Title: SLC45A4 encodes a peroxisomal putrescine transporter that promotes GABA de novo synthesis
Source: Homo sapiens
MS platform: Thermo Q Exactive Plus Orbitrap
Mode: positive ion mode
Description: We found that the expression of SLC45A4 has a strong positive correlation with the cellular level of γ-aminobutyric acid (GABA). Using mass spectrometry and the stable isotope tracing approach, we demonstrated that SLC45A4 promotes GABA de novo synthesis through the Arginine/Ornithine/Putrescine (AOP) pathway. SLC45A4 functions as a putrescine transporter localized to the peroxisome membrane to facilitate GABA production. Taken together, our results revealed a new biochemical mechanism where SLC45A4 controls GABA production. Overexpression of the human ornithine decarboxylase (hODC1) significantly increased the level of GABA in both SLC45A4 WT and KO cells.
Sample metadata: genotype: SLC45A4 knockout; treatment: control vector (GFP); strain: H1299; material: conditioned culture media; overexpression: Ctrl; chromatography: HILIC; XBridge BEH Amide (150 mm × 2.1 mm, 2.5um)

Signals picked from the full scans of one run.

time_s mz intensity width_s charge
366 155.964 2.0e5 10 -
366 564.910 2.0e5 13 -
366 586.890 1.5e5 14 -
367 104.960 1.8e5 3 -
367 810.917 1.6e5 3 -
367 259.115 1.5e5 4 -
367 321.981 1.2e5 5 -
367 147.016 1.1e5 2 -
367 186.917 1.1e5 2 -
367 263.985 1.1e5 6 -
367 501.974 1.1e5 3 -
367 446.956 2.6e5 14 -
367 646.912 2.1e5 7 -
367 582.273 1.9e5 11 -
367 526.933 1.4e5 3 -
367 301.141 1.3e5 5 -
367 286.126 1.1e5 6 -
367 522.951 1.0e5 2 -
367 333.955 9.8e4 3 -
367 333.188 9.4e4 4 -
367 286.971 9.0e4 3 -
367 510.938 2.6e5 4 -
367 252.981 2.0e5 11 -
367 532.952 1.4e5 3 -
367 487.189 1.3e5 5 -
367 299.009 1.3e5 3 -
367 157.084 1.2e5 6 -
367 191.115 1.2e5 4 -
367 206.040 1.2e5 4 -
367 256.962 1.1e5 2 -
367 287.146 1.1e5 5 -
367 870.938 2.1e5 12 -
367 493.014 1.6e5 6 -
367 246.951 1.3e5 3 -
367 760.929 1.3e5 3 -
367 197.090 1.2e5 4 -
367 440.948 1.0e5 2 -
367 696.958 8.2e4 3 -
368 580.959 2.6e5 3 -
368 625.943 2.2e5 10 -
368 350.793 1.6e5 3 -
368 308.933 1.3e5 4 -
368 447.076 1.2e5 4 -
368 632.928 1.0e5 4 -
368 574.911 1.2e5 3 -
368 128.907 9.8e4 4 -
368 162.951 1.4e5 4 -
368 739.908 1.1e5 3 -
369 660.964 2.5e5 8 -
369 604.922 2.3e5 5 -
369 351.212 2.3e5 8 -
369 569.969 2.0e5 4 -
369 528.479 2.0e5 6 -
369 251.953 1.5e5 5 -
369 363.961 1.3e5 6 -
369 166.017 1.1e5 2 -
369 271.973 2.7e5 9 -
369 393.209 2.6e5 16 -
369 920.463 2.4e5 5 -
369 867.481 1.9e5 6 -
369 561.485 1.9e5 6 -
369 543.999 1.8e5 9 -
369 190.003 1.5e5 3 -
369 123.003 1.5e5 5 -
369 584.976 1.4e5 5 -
369 498.990 2.8e5 7 -
369 266.892 2.6e5 6 -
369 461.995 2.5e5 11 -
369 135.003 2.5e5 15 -
369 465.207 2.5e5 17 -
369 448.979 2.4e5 9 -
369 952.941 2.2e5 11 1
369 326.957 2.2e5 11 -
369 351.207 2.1e5 4 -
369 891.443 1.7e5 5 -
369 682.972 1.6e5 7 -
369 284.994 1.5e5 14 -
369 965.938 1.4e5 3 -
369 212.005 1.4e5 12 -
369 912.955 1.3e5 2 -
369 433.290 1.3e5 3 -
369 74.935 1.3e5 2 -
369 535.960 1.2e5 2 -
369 366.950 1.1e5 5 -
370 736.969 2.6e5 5 -
370 879.462 2.4e5 5 -
370 486.488 2.2e5 7 -
370 765.989 2.1e5 5 -
370 727.933 2.0e5 9 -
370 802.018 1.9e5 2 -
370 302.974 1.6e5 2 -
370 604.955 1.4e5 6 -
370 556.010 1.3e5 2 -
370 145.963 1.0e5 6 -
370 831.455 9.0e4 3 -
370 739.419 1.5e5 4 -
370 610.961 1.2e5 3 -
370 317.208 1.2e5 2 -
370 832.899 2.7e5 3 -
370 838.462 2.6e5 5 -
370 902.921 2.2e5 8 -
370 502.941 2.1e5 8 -
370 520.483 2.1e5 5 -
370 408.960 2.0e5 7 -
370 672.996 2.0e5 11 -
370 643.486 2.0e5 4 -
370 482.906 1.7e5 6 -
370 708.912 1.5e5 2 -
370 697.914 2.8e5 9 -
370 679.515 2.6e5 2 -
370 830.951 2.5e5 4 -
370 826.480 2.4e5 6 -
370 809.440 2.4e5 8 -
370 189.970 2.2e5 12 -
370 773.498 2.1e5 6 -
370 993.009 2.0e5 3 -
370 631.005 1.9e5 5 -
370 789.949 1.9e5 8 -
370 404.973 1.8e5 9 -
370 943.922 1.8e5 9 -
370 668.893 1.8e5 4 -
370 900.974 1.7e5 5 -
370 989.984 1.7e5 3 -
370 690.938 1.6e5 3 -
370 353.976 1.6e5 9 -
370 420.993 1.6e5 3 -
370 766.491 1.5e5 4 -
370 614.467 1.5e5 2 -
371 855.000 2.3e5 3 -
371 859.972 2.0e5 3 -
371 934.967 1.8e5 8 -
371 984.924 1.6e5 6 -
371 322.970 1.6e5 11 -
371 510.952 1.4e5 2 -
371 580.994 1.3e5 5 -
371 908.484 1.2e5 4 -
371 821.420 1.1e5 2 -
371 228.992 2.7e5 14 -
371 107.967 2.2e5 48 -
371 713.007 1.8e5 3 -
371 745.643 1.1e5 3 -
371 600.019 1.1e5 5 -
371 345.989 1.0e5 2 -
371 724.988 2.9e5 6 -
371 768.439 2.8e5 8 -
371 609.994 2.8e5 4 -
371 498.956 2.8e5 11 -
371 80.948 2.8e5 8 -
371 818.972 2.7e5 2 -
371 911.006 2.7e5 6 -
371 272.006 2.6e5 8 -
371 960.964 2.5e5 4 -
371 845.024 2.5e5 6 -
371 656.913 2.5e5 9 -
371 615.912 2.3e5 11 -
371 645.435 2.2e5 6 -
371 704.981 1.8e5 5 -
371 338.990 1.8e5 3 -
371 955.903 1.7e5 3 -
371 672.006 1.7e5 6 -
371 891.943 1.6e5 2 -
371 379.252 1.1e5 2 -
371 280.163 1.0e5 3 -
372 972.944 2.8e5 8 -
372 820.920 2.8e5 10 -
372 354.009 2.1e5 5 -
372 350.790 2.0e5 3 -
372 148.023 1.8e5 10 -
372 961.465 1.2e5 4 -
372 432.719 1.2e5 4 -
372 379.992 2.7e5 10 -
372 691.998 2.4e5 2 -
372 787.959 2.3e5 8 -
372 289.126 1.6e5 18 -
372 842.933 1.6e5 4 -
372 739.906 1.5e5 6 -
372 602.485 1.9e5 3 -
373 271.981 2.3e5 13 -
373 580.974 2.1e5 4 -
373 814.499 2.0e5 4 -
373 604.434 1.8e5 5 -
373 584.944 1.7e5 4 -
373 912.954 1.6e5 2 -
373 377.946 1.6e5 14 -
373 520.920 1.2e5 8 -
373 797.960 1.1e5 3 -
373 329.168 1.0e5 3 -
373 366.996 9.4e4 2 -
373 748.949 2.6e5 3 -
373 779.918 2.5e5 7 -
373 623.954 2.4e5 11 1
373 574.911 2.2e5 5 -
373 187.045 2.0e5 11 -
373 809.940 1.9e5 5 -
373 760.930 1.7e5 2 -
373 244.910 1.5e5 11 -
373 614.955 1.4e5 7 -
373 486.976 1.3e5 2 -
373 914.903 1.2e5 3 -
373 518.990 2.2e5 10 -
